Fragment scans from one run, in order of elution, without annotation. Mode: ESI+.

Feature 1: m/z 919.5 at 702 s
m/z:
919.7 919.6 917.5 902.5 901.5 886.5 833.5 832.6 832.5 787.8 783.5 702.8 622.3 613.2 591.2 578.3 574.3 563.3 546.3 542.4 537.2 523.9 518.2 504.2 503.2 449.2 442.6 409.3 387.3 362.9 326.9 311.3 252.9 242.9 226.9 96.1
I(rel):
11.5 100.0 12.8 14.8 12.4 12.8 10.4 23.4 11.9 9.6 9.8 11.5 10.8 13.4 25.4 12.2 17.2 17.6 10.2 10.2 35.6 11.1 16.3 9.6 13.5 10.8 10.2 9.3 9.6 13.2 9.6 10.4 9.6 11.5 49.7 10.2

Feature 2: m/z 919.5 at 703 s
m/z:
919.5 919.3 917.3 902.3 901.3 876.3 875.3 859.3 832.3 815.3 622.1 613.1 591.1 589.1 579.1 574.1 566.7 566.1 560.1 546.1 537.1 536.1 535.1 523.4 522.4 518.1 504.1 503.1 477.1 476.1 461.1 452.1 430.8 362.8 294.8 226.9
I(rel):
5.8 100.0 5.6 10.2 10.2 4.8 5.8 5.2 8.3 8.5 5.0 4.8 7.6 6.0 6.9 4.7 5.8 6.3 4.8 6.7 11.4 5.0 5.6 5.1 5.4 5.2 10.4 8.6 5.6 5.5 5.7 4.8 5.6 5.0 6.3 13.7

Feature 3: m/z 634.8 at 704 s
m/z:
634.7 633.2 632.3 575.3 569.2 566.7 564.8 564.3 538.3 503.2 498.8 495.4 482.4 438.1 432.8 431.8 430.8 363.8 362.8 342.1 294.8 292.8 284.5 251.1 247.9 244.1 229.0 227.9 226.9 181.3 170.0 158.9 140.7 111.5 101.0 80.7
I(rel):
9.6 23.1 5.1 5.9 5.7 5.8 7.6 5.4 5.1 5.4 13.4 5.0 5.8 6.1 6.5 9.7 57.8 6.9 81.1 5.9 8.8 5.0 6.5 5.3 5.1 5.3 5.4 7.4 100.0 6.5 5.4 37.9 8.2 7.7 5.9 5.9

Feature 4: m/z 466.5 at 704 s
m/z:
466.5 466.3 466.3 464.2 464.1 464.0 463.5 463.3 463.1 461.8 460.2 362.7 329.0 325.6 301.5 277.0 268.8 265.8 263.9 254.1 242.2 242.1 242.1 234.0 228.8 226.8 195.1 184.8 180.0 158.9 143.7 128.9
I(rel):
2.2 3.3 100.0 5.3 2.4 2.6 4.2 2.4 2.6 2.4 2.4 2.3 2.7 2.9 3.1 2.8 2.9 3.8 3.1 2.5 5.9 3.4 3.5 3.1 2.6 11.1 2.6 3.1 2.8 2.9 2.9 5.0

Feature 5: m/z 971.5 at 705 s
m/z:
969.2 968.0 967.1 906.3 890.0 867.3 857.0 838.3 770.4 702.4 698.6 672.9 660.9 616.9 615.9 614.9 587.9 586.9 572.9 571.9 556.9 556.8 555.9 528.9 501.9 500.9 498.6 496.3 495.3 494.3 430.7 362.7 352.7 226.9 226.8 121.0
I(rel):
4.7 5.3 5.0 5.9 4.7 5.3 4.2 10.0 8.4 11.8 4.7 6.9 5.6 4.7 4.7 12.1 5.8 7.6 5.9 4.6 5.4 5.6 5.5 5.5 4.2 5.5 7.0 5.8 39.7 100.0 15.9 14.6 4.7 5.0 49.3 4.6

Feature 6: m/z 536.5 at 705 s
m/z:
536.3 536.3 534.5 534.2 534.2 534.0 533.5 533.5 533.3 533.2 533.0 532.2 504.0 497.0 493.3 492.4 492.3 480.7 442.6 397.1 366.8 358.9 313.1 285.1 284.2 284.1 282.1 268.1 268.1 266.9 265.8 242.8 226.8 202.3 149.3
I(rel):
69.4 100.0 11.1 7.1 6.5 7.1 7.1 10.1 7.9 6.1 9.3 9.9 7.1 8.5 7.5 7.9 7.1 7.3 7.1 7.1 6.9 9.7 7.1 9.9 7.9 7.9 11.3 9.7 9.5 7.5 7.1 6.9 13.1 6.9 10.5

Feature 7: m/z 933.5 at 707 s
m/z:
933.2 903.0 902.0 901.0 873.0 860.0 859.0 847.1 846.0 842.0 816.0 815.0 770.4 702.4 693.9 692.9 631.4 610.9 607.9 606.9 578.9 572.0 568.9 564.9 543.6 503.9 502.9 500.9 498.6 480.0 477.0 464.9 452.2 362.7 226.8 158.9
I(rel):
13.9 21.2 46.7 70.2 12.9 16.9 41.8 23.6 16.9 13.1 25.5 19.8 17.2 25.2 28.4 52.8 13.4 16.1 16.9 17.7 13.1 13.4 14.7 16.1 13.4 64.1 100.0 14.7 17.2 23.6 23.6 17.7 15.8 28.7 75.6 20.1

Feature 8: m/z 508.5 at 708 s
m/z:
508.4 508.3 507.0 506.3 506.2 505.2 504.2 502.5 492.9 466.2 444.9 440.7 439.2 438.9 438.0 422.8 388.9 372.9 370.9 342.9 340.1 296.6 288.5 284.1 271.1 268.1 264.1 257.1 256.1 251.2 251.1 243.8 234.8 158.9 148.9 121.0
I(rel):
3.4 100.0 3.4 4.7 4.8 6.2 2.9 2.7 3.9 2.9 2.6 2.9 2.7 2.4 2.6 4.4 2.3 2.5 3.1 3.7 3.4 2.9 2.6 3.2 3.6 3.2 2.9 2.8 6.2 2.7 2.8 3.1 2.6 3.0 3.7 4.3

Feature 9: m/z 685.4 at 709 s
m/z:
685.0 683.2 683.0 669.9 666.1 665.1 649.0 642.5 619.2 617.8 613.6 596.5 572.8 553.1 522.3 502.6 471.8 461.0 460.1 438.9 430.7 409.0 365.9 364.8 358.1 344.9 275.0 272.0 265.8 242.8 228.8 226.8 194.0 185.0 173.1 146.0
I(rel):
100.0 0.8 2.4 0.8 0.7 1.0 1.0 0.8 0.8 0.7 0.7 0.7 1.0 0.9 1.3 0.9 1.0 0.9 0.9 0.8 1.2 0.8 0.8 0.8 0.9 0.8 0.9 0.9 1.2 0.8 0.7 3.5 0.8 1.0 0.7 0.8

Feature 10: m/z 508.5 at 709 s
m/z:
508.9 508.4 508.3 506.3 506.2 506.0 502.8 493.2 492.2 478.5 471.5 466.2 465.5 460.2 441.0 438.9 436.2 427.8 427.1 414.0 397.0 373.0 371.9 370.9 280.1 270.2 264.1 256.1 256.1 254.1 240.1 238.1 219.1 175.9 158.9 109.0
I(rel):
3.4 3.1 100.0 9.2 8.0 3.7 3.6 3.4 3.4 3.0 3.0 3.4 3.1 3.3 4.0 4.3 4.0 3.4 4.0 3.0 3.4 3.0 3.2 3.0 4.1 9.1 3.9 6.4 5.5 3.4 3.3 3.0 2.9 4.1 3.1 4.1

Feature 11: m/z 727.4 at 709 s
m/z:
727.6 727.1 725.1 687.0 686.0 685.0 592.5 320.7 226.8
I(rel):
20.6 26.0 2.0 14.5 54.8 100.0 2.6 2.5 3.4

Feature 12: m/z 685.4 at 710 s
m/z:
685.0
I(rel):
100.0

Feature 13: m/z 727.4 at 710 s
m/z:
727.6 727.1 687.0 686.0 685.0
I(rel):
3.4 6.9 12.3 50.7 100.0

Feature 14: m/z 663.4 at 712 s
m/z:
663.2 663.1 661.0 660.2 660.0 608.0 607.0 593.1 592.0 559.0 551.0 497.0 496.0 495.0 492.3 456.6 440.9 439.9 438.9 431.7 427.7 393.4 382.9 362.7 326.9 306.9 294.8 282.1 252.7 238.1 226.8 226.7 219.6 186.8 158.9 112.2
I(rel):
7.8 100.0 14.3 7.6 9.1 20.8 37.3 10.5 7.6 8.4 14.9 13.5 30.3 81.0 8.0 8.0 13.0 28.4 55.8 8.4 9.3 7.6 18.5 19.6 8.6 8.8 8.6 8.8 8.6 7.8 17.1 9.1 7.6 8.6 11.6 8.6

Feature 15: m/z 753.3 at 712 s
m/z:
753.0 751.6 751.0 749.1 712.9 712.0 711.0 710.0 709.0 694.9 694.6 693.9 687.0 686.0 685.8 685.0 684.9 684.9 670.0 664.1 638.9 592.2 564.0 522.3 467.2 419.0 370.0 337.0 321.9 294.8 286.7 270.1 253.0 226.8 158.9 153.0
I(rel):
20.2 4.4 4.7 4.4 5.2 22.0 20.3 18.4 29.3 9.4 4.6 4.3 14.4 57.1 4.3 100.0 5.2 4.8 4.8 4.7 4.8 4.8 6.0 4.3 5.1 4.3 4.4 4.4 5.8 4.5 4.9 5.3 4.4 13.8 4.7 4.3

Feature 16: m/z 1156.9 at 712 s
m/z:
1024.2 1003.7 942.0 886.9 831.5 702.4 685.0 683.8 640.1 638.2 592.5 566.5 556.5 550.0 500.6 498.6 498.2 496.3 495.3 494.3 491.1 490.1 474.9 449.2 447.6 430.7 421.6 415.1 376.6 362.7 227.8 226.9 226.8 226.2 158.9 88.9
I(rel):
3.3 2.8 2.8 3.2 3.0 3.8 10.1 3.0 3.0 2.7 2.7 2.9 3.0 2.7 2.9 9.6 4.4 17.2 39.2 100.0 3.2 4.2 3.5 2.9 3.2 7.3 3.1 4.6 3.0 4.8 3.4 2.8 12.2 3.0 5.9 3.2

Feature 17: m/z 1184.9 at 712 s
m/z:
1185.3 1182.2 1146.7 1117.1 1024.2 866.0 859.3 854.8 853.8 851.3 810.4 727.7 725.1 696.8 686.0 685.0 667.5 646.4 640.8 570.0 534.9 524.3 524.2 523.3 522.3 522.1 521.3 520.3 499.6 362.7 352.7 348.1 276.6 226.8 177.1 158.9
I(rel):
16.2 4.7 4.7 4.7 6.0 5.9 4.8 4.9 4.2 4.9 4.4 4.5 4.7 4.9 7.5 6.4 4.7 4.3 5.2 4.1 6.3 11.6 8.1 47.8 100.0 4.5 5.8 7.7 4.2 4.3 5.0 4.8 5.3 15.0 4.5 4.4

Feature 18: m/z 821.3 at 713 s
m/z:
821.1 818.3 750.1 702.1 687.0 686.2 686.0 685.1 685.0 679.1 633.0 629.5 583.2 566.1 489.0 488.5 488.0 476.6 446.6 432.6 430.7 403.0 377.0 363.6 252.7 226.8 199.3 165.0 164.0 162.0 162.0 161.0 160.0 158.0 157.0 157.0
I(rel):
5.2 5.5 5.5 5.5 20.5 6.1 43.4 6.4 100.0 5.6 5.6 5.7 5.9 6.9 6.6 5.5 5.3 5.5 5.1 5.1 9.5 5.3 5.3 6.0 7.3 13.2 5.9 5.7 5.3 7.0 7.3 8.0 7.6 5.9 6.1 5.9

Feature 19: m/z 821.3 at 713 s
m/z:
819.1 792.0 690.2 688.0 687.0 686.0 685.0 667.1 666.6 664.5 662.1 577.5 540.6 531.1 454.6 431.7 430.6 404.7 388.6 363.7 359.1 294.8 242.0 227.8 226.8 162.0 161.0 158.9 157.0 156.9 156.0 154.0 146.0 90.1 84.1 79.1
I(rel):
7.2 5.3 4.6 5.3 7.4 55.0 100.0 4.9 6.0 5.1 4.7 4.8 5.5 5.1 4.5 4.5 7.0 4.7 4.6 5.2 4.6 6.0 4.7 4.5 16.6 6.1 13.1 12.4 5.5 4.6 5.2 5.2 6.2 4.8 5.7 5.8

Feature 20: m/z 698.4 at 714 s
m/z:
698.6 698.2 698.1 696.8 695.2 695.1 694.2 674.8 669.1 658.9 657.0 634.5 633.0 632.1 611.3 601.2 566.5 552.7 549.2 498.6 488.7 430.7 422.6 388.1 362.7 312.1 311.1 311.1 294.8 235.0 226.8 226.4 179.0 165.9 158.9 133.0
I(rel):
22.7 10.9 48.7 7.3 6.2 9.2 6.2 9.3 6.1 6.1 6.1 9.6 6.7 7.0 8.6 8.1 33.9 6.1 8.1 7.8 6.7 36.4 7.3 7.6 28.3 6.1 6.2 7.0 10.6 7.5 100.0 7.2 7.6 9.2 16.3 7.8

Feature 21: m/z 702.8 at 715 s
m/z:
703.1 703.0 701.1 701.1 701.0 699.1 699.1 698.6 687.0 685.0 669.6 663.1 607.0 598.2 570.5 567.5 566.5 551.0 498.6 498.4 496.0 495.0 480.9 475.0 455.1 449.0 430.7 430.5 412.1 362.7 322.3 226.8 221.0 158.9 123.3 45.6
I(rel):
10.8 14.4 12.1 7.8 100.0 17.0 15.7 14.4 9.2 8.1 7.4 28.5 7.0 7.6 10.0 7.3 28.1 12.9 31.7 7.0 7.1 27.0 7.0 7.0 6.8 7.1 69.2 6.6 6.8 25.4 9.1 93.2 9.9 52.0 7.3 7.4

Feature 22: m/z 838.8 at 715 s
m/z:
839.1 837.1 835.1 772.1 703.4 702.4 697.2 685.0 636.5 635.5 634.5 580.0 567.5 566.5 562.9 499.6 430.7 367.4 362.7 313.5 305.0 294.8 238.7 226.8 216.9 210.3 200.8 177.0 176.0 175.0 173.0 158.9 135.0 89.3 58.5 47.0
I(rel):
6.4 10.0 6.2 6.7 6.0 23.8 6.0 10.8 6.7 7.8 12.4 6.0 10.7 41.7 7.6 6.2 13.3 9.3 14.7 8.1 6.0 8.2 6.4 100.0 6.0 7.6 11.0 6.7 6.1 11.5 15.8 8.9 7.1 6.1 6.0 8.1

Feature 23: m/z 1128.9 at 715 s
m/z:
1094.3 1093.6 1057.1 1051.7 974.2 770.4 718.3 702.4 696.8 685.0 642.7 640.8 574.5 572.7 563.0 498.7 468.3 467.3 466.3 466.2 462.0 459.9 458.4 449.6 447.6 430.7 401.7 394.9 384.0 362.7 297.8 295.8 265.8 226.8 98.7 66.0
I(rel):
6.4 7.0 6.7 7.2 6.5 7.2 6.7 10.6 7.0 15.7 6.4 6.7 6.2 7.9 6.9 7.7 11.0 56.6 100.0 7.2 7.7 6.2 6.5 6.7 20.3 17.2 6.9 7.4 8.5 6.5 7.0 7.2 6.2 26.7 6.5 6.9

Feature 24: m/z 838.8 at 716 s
m/z:
837.0 802.5 770.4 702.4 639.0 634.5 606.5 582.5 568.6 567.6 566.5 566.5 499.6 498.6 461.9 441.0 430.7 399.0 395.7 362.7 294.8 261.0 228.8 226.8 223.2 177.1 177.0 175.0 173.9 173.0 172.0 158.9 137.7 70.5 64.8 45.3
I(rel):
13.8 7.2 12.8 31.6 6.9 23.7 9.2 6.9 8.9 10.1 52.1 6.7 7.4 9.6 8.6 7.6 16.5 7.4 8.2 9.9 31.6 7.1 8.4 100.0 6.9 6.7 6.7 6.9 7.4 14.3 6.7 28.1 7.1 7.4 7.1 6.6

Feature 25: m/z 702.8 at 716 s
m/z:
703.2 703.1 703.1 703.0 701.2 701.0 699.1 698.6 685.0 669.6 669.1 665.0 663.1 567.5 566.5 559.9 551.0 498.6 495.1 495.0 431.7 430.7 394.7 382.9 379.3 370.9 362.7 347.1 340.8 319.0 315.8 294.8 292.3 265.8 226.8 158.9
I(rel):
13.2 18.2 10.5 20.4 10.4 58.1 9.9 12.9 10.2 8.3 11.9 7.7 29.1 10.0 22.0 7.3 24.5 29.1 7.2 34.5 10.2 87.6 8.0 7.5 8.3 7.5 24.7 8.7 7.5 8.7 7.7 7.7 7.8 7.2 100.0 24.0

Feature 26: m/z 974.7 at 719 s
m/z:
928.3 906.3 840.3 839.3 838.3 834.9 804.4 770.4 719.4 702.4 701.5 686.0 634.5 566.5 561.9 554.5 508.2 498.6 494.3 485.0 466.3 430.7 374.1 369.0 362.7 313.0 311.1 310.0 294.8 280.1 226.8 174.3 159.5 158.9 157.6 146.0
I(rel):
9.0 11.7 8.8 12.2 40.7 12.4 9.9 31.0 8.6 44.9 9.4 10.7 21.6 24.1 8.6 9.4 9.9 13.8 18.9 8.8 12.0 43.8 11.7 9.0 23.7 11.7 8.6 9.9 16.2 8.4 100.0 10.5 8.6 10.5 10.7 8.4

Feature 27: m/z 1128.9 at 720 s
m/z:
1087.1 1046.0 992.2 991.2 940.3 925.0 893.1 838.3 826.3 818.2 778.9 686.0 685.0 594.6 580.9 573.5 545.0 522.3 515.6 486.8 469.2 468.2 467.3 466.3 464.3 447.6 430.7 420.6 374.0 362.7 296.9 289.7 242.8 226.8 158.9 158.3
I(rel):
9.7 8.7 8.7 13.3 13.1 13.3 8.9 8.7 11.5 8.5 8.7 9.1 12.5 10.1 8.9 8.5 9.1 9.3 15.8 8.5 8.5 14.1 36.2 100.0 9.3 8.9 8.7 10.5 9.3 28.9 10.1 14.3 9.7 17.4 23.4 12.1

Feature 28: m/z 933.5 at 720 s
m/z:
928.6 908.0 901.0 867.1 867.1 847.1 728.4 702.4 692.9 634.5 591.1 578.9 561.8 550.9 533.9 522.3 518.9 502.9 473.9 467.2 456.6 453.5 430.7 364.7 363.7 362.7 340.9 318.9 277.0 274.0 270.9 226.8 220.8 216.0 214.0 158.9
I(rel):
15.9 14.9 17.7 18.6 17.7 23.2 16.5 21.6 17.7 46.6 17.1 19.8 15.6 20.1 15.6 15.3 14.9 20.7 15.6 20.4 23.2 14.6 53.4 14.9 17.4 59.5 15.6 16.2 29.9 14.9 18.0 100.0 17.7 14.6 14.6 23.2

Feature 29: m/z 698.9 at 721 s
m/z:
699.2 699.1 698.6 696.2 696.1 695.1 669.6 634.5 631.1 591.1 566.5 565.1 532.6 530.5 498.6 490.2 475.0 466.3 430.7 417.2 415.9 401.7 362.7 323.0 312.1 311.1 308.9 295.8 295.7 294.8 279.0 269.0 229.4 226.8 173.0 158.9
I(rel):
4.1 13.0 9.5 5.9 4.4 5.0 4.1 11.4 3.9 3.9 27.8 4.3 4.3 4.5 6.8 4.3 3.9 4.6 32.7 4.2 6.3 4.2 14.1 4.5 4.2 5.8 3.9 4.4 4.0 4.4 7.0 4.3 4.0 100.0 4.1 14.3

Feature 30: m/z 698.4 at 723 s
m/z:
698.6 698.2 698.1 696.6 696.2 694.3 633.0 566.5 559.2 498.6 492.8 432.7 431.5 430.7 407.6 362.7 345.7 339.0 312.1 311.1 311.0 294.7 243.8 226.9 226.8 222.0 173.0 168.1 158.9 145.9 131.3 93.4 91.1 81.3 75.4 48.8
I(rel):
18.5 11.4 22.8 8.4 21.7 9.0 7.7 46.0 7.0 7.3 17.2 7.2 9.4 59.1 9.9 25.9 8.1 7.2 17.1 16.3 9.5 7.7 9.0 7.3 100.0 7.3 8.8 7.3 31.7 7.9 10.6 8.8 7.9 8.1 9.0 7.2

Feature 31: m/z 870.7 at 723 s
m/z:
869.0 867.2 864.2 770.1 769.1 726.1 699.7 634.5 566.5 558.5 511.0 489.0 430.7 391.9 388.6 374.4 362.7 354.0 341.1 324.8 322.7 294.8 292.8 265.8 251.1 247.0 227.8 226.8 226.7 191.0 158.9 158.7 100.0 92.9 67.3 51.8
I(rel):
15.1 9.5 10.3 11.4 11.2 8.8 8.6 9.1 31.7 9.3 11.2 11.9 25.0 10.8 8.4 8.4 38.8 9.7 13.6 9.7 8.6 9.1 8.8 11.6 9.1 10.1 8.6 100.0 9.5 9.1 25.6 8.4 9.1 8.6 8.4 9.9

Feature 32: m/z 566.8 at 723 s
m/z:
564.3 563.3 563.2 548.2 533.0 528.1 521.3 520.3 498.6 466.2 465.2 431.7 430.7 430.4 362.7 301.0 295.8 294.8 293.0 292.9 269.1 254.1 246.1 238.6 226.8 223.0 162.0 160.9 159.9 158.9 121.8 117.3 110.6 109.0 98.9 90.9
I(rel):
7.8 8.2 8.2 9.9 8.4 8.0 10.1 23.8 9.0 9.9 8.2 25.0 53.9 11.4 67.2 7.6 7.8 45.5 7.8 12.6 8.4 7.6 8.2 7.6 100.0 9.3 9.1 9.7 10.1 32.4 11.0 9.5 9.0 10.3 9.7 11.6

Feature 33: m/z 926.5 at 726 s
m/z:
924.0 923.2 923.0 922.0 914.5 865.0 825.8 702.4 661.9 646.9 645.9 644.9 614.9 613.9 612.9 608.9 599.2 580.9 538.9 537.9 537.6 536.9 505.7 498.6 446.6 431.6 430.7 421.6 362.7 294.8 283.0 263.0 242.8 227.8 226.8 158.9
I(rel):
79.9 10.2 82.8 9.8 10.2 13.9 9.6 12.7 11.3 18.7 30.7 100.0 19.3 38.7 59.4 9.2 9.2 10.0 17.0 64.4 11.7 85.4 10.9 10.4 10.4 10.4 14.1 9.6 16.6 13.7 9.4 17.6 11.7 9.2 34.2 9.8

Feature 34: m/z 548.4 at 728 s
m/z:
548.5 548.2 548.2 548.1 546.2 546.2 546.1 546.0 545.2 545.0 533.2 530.2 509.0 508.3 482.7 464.2 389.6 366.7 362.9 342.9 339.8 327.0 308.9 298.2 298.1 292.8 282.1 274.0 268.1 243.8 226.8 207.8 188.9
I(rel):
6.7 12.2 100.0 6.5 4.5 9.5 3.9 4.7 9.5 3.9 5.1 9.5 5.8 5.1 7.3 6.4 5.5 5.5 5.1 7.4 7.3 5.8 5.2 6.5 7.9 5.2 5.1 5.5 7.1 6.7 5.2 8.2 6.3

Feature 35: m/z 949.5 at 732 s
m/z:
949.6 949.5 947.5 919.6 918.5 873.6 845.6 709.3 708.3 707.3 692.4 681.4 677.3 676.9 648.3 647.3 637.3 621.3 566.3 565.3 535.3 521.2 506.3 505.2 504.2 503.3 503.2 475.3 466.5 430.9 362.9 313.3 311.8 266.0 227.0 214.4
I(rel):
100.0 6.9 8.1 10.7 7.4 7.7 9.1 14.0 46.4 54.8 6.6 6.5 6.5 7.4 12.1 12.7 7.1 24.6 8.8 12.7 10.9 10.3 6.7 12.7 46.1 9.0 89.6 6.5 8.1 9.3 10.0 6.9 6.9 6.6 16.5 7.9

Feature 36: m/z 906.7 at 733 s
m/z:
906.8 904.6 903.6 902.6 886.6 839.8 838.8 825.5 792.1 771.8 770.8 702.9 685.4 634.9 624.3 595.3 594.3 591.3 566.9 504.3 498.9 473.2 430.9 363.0 362.9 325.6 325.2 294.9 249.2 245.1 229.0 227.0 198.1 159.0 115.7 87.6
I(rel):
5.9 17.3 11.2 5.9 9.8 7.7 5.2 6.0 5.5 9.8 22.7 20.1 5.3 23.6 7.9 5.6 6.2 6.1 26.9 5.9 9.6 5.5 9.8 5.5 17.2 6.5 6.5 5.6 5.2 5.1 5.1 100.0 5.2 15.8 7.3 7.5

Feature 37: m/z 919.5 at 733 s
m/z:
919.6 917.6 917.5 855.7 677.3 650.3 646.3 645.3 639.3 634.9 622.3 614.2 613.2 608.3 593.3 592.3 591.3 547.3 539.2 538.2 537.2 535.3 531.2 521.2 518.2 504.2 503.2 478.3 467.6 430.9 362.9 293.1 257.1 226.9 160.0 159.0
I(rel):
75.7 20.5 15.5 24.0 34.2 16.1 15.2 82.5 17.0 15.5 22.2 25.7 44.4 17.5 28.1 38.6 93.0 15.8 20.5 28.7 100.0 17.8 22.2 19.3 21.4 17.2 27.8 19.3 16.7 20.5 20.8 16.7 15.2 21.6 15.5 19.3

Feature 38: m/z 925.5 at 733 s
m/z:
925.7 925.6 923.6 922.6 922.0 921.6 921.6 921.5 857.6 770.9 647.3 646.3 645.3 630.4 615.3 614.2 613.2 598.9 591.3 581.2 571.2 569.3 539.2 538.2 537.2 535.4 515.2 503.2 491.4 430.9 259.2 226.9 224.1 183.1 161.0 159.0
I(rel):
9.0 24.3 64.7 20.1 12.2 11.3 9.4 21.2 8.5 11.5 19.3 54.5 95.5 9.2 8.6 41.0 52.7 9.0 10.6 10.3 10.1 10.8 9.5 39.6 100.0 8.5 9.0 11.3 8.3 15.3 8.5 41.6 9.5 8.8 9.9 24.8

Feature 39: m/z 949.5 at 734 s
m/z:
949.7 949.6 949.4 873.5 845.6 709.4 709.3 708.3 707.3 706.1 676.3 675.3 648.3 647.3 623.3 622.3 621.3 620.3 608.3 593.3 566.3 565.3 535.3 534.3 520.3 517.3 505.3 504.2 503.2 502.2 432.9 362.9 289.2 270.0 227.0 139.4
I(rel):
7.7 81.1 7.8 6.5 7.1 7.4 11.1 49.3 45.2 7.2 9.9 11.7 19.1 7.8 8.7 14.6 10.7 7.1 10.2 6.8 11.3 16.3 6.5 14.1 9.7 9.1 10.5 52.6 100.0 7.3 7.7 7.3 6.0 7.7 25.8 6.8

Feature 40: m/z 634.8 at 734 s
m/z:
634.9 634.7 634.4 632.4 631.6 594.3 569.3 566.9 553.6 498.9 493.1 492.1 488.4 465.2 462.4 441.3 432.9 431.0 430.9 398.3 364.9 363.9 362.9 323.3 294.9 282.3 268.3 262.2 256.3 227.0 223.0 213.0 159.0 130.0 95.7 80.7
I(rel):
14.6 9.1 13.2 11.2 9.1 8.1 9.1 10.7 8.9 13.0 8.1 8.5 9.1 8.9 9.7 9.7 10.1 10.3 82.4 9.5 11.8 8.1 87.6 8.5 8.7 8.3 12.2 9.3 8.9 100.0 11.2 9.5 44.0 8.3 9.1 8.9

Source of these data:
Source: Cyanobacteria
MS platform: maXis
Preparation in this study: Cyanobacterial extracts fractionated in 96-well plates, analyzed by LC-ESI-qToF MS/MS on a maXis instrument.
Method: LC-ESI-qToF MS/MS, maXis
Project: Cyanobacteria
